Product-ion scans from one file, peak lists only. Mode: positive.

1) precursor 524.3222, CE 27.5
top: 145.0649
high: 163.0753
mid: 57.0709 135.0806 147.0805 205.0861 267.1746 285.1852 307.1540 327.1956 524.3231
low: 133.1014 145.1013 159.1166 183.1165 199.1125 247.1332 249.1649

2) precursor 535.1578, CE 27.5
top: 535.1572
mid: 165.0550 317.1017
low: 96.0074 104.0171 108.9917 123.0442 142.8188 247.0593

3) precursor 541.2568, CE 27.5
top: 541.2565
low: 52.9185 125.1360 217.1257 416.1678

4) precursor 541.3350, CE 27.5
top: 541.3344
low: 150.9368 161.0862 198.1952 472.5331 509.2369

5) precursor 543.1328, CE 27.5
top: 543.1317
low: 91.9512 96.9643 210.0463 363.0682 381.0764 430.9200 466.2260

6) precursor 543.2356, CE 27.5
top: 543.2354
low: 133.1013 301.0575 440.6963 473.8713

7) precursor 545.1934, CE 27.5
top: 235.0659 245.0504 253.0768 275.0972 289.0766 303.0922 351.0767 351.1142
high: 261.0814 279.0923 293.1079 305.0715 307.0872 333.0661 333.1035
mid: 321.1031 365.0926 411.1350

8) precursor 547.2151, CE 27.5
top: 547.2166
low: 107.0503 273.0975

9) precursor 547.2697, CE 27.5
top: 131.0493
high: 105.0704 297.1852
mid: 72.0065 101.0584 103.0548 169.9889 210.9689 223.1093 240.1125 279.1747 302.9233

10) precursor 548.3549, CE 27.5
top: 184.0733
mid: 60.0817 86.0971 104.1074 124.9998 265.1949
low: 107.0857 119.0856 133.1012 145.1010 209.1319

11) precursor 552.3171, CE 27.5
top: 145.0648
mid: 147.0800 163.0752 205.0858 239.1789 267.1743 285.1848 293.1382 327.1950 387.2157 552.3178
low: 97.0653 133.1014 183.1168 197.1327 225.1272 249.1631 475.2687

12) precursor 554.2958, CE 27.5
top: 315.1592
high: 137.0597 237.1270
mid: 107.0493 180.1022 181.1015 195.1176 209.1329 219.1168 222.1036 255.1378 375.1419
low: 119.0859 131.0489 165.0547 167.0864 197.0956 277.1614

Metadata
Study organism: Taxus wallichiana var. chinensis
MS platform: Q Exactive
Dataset: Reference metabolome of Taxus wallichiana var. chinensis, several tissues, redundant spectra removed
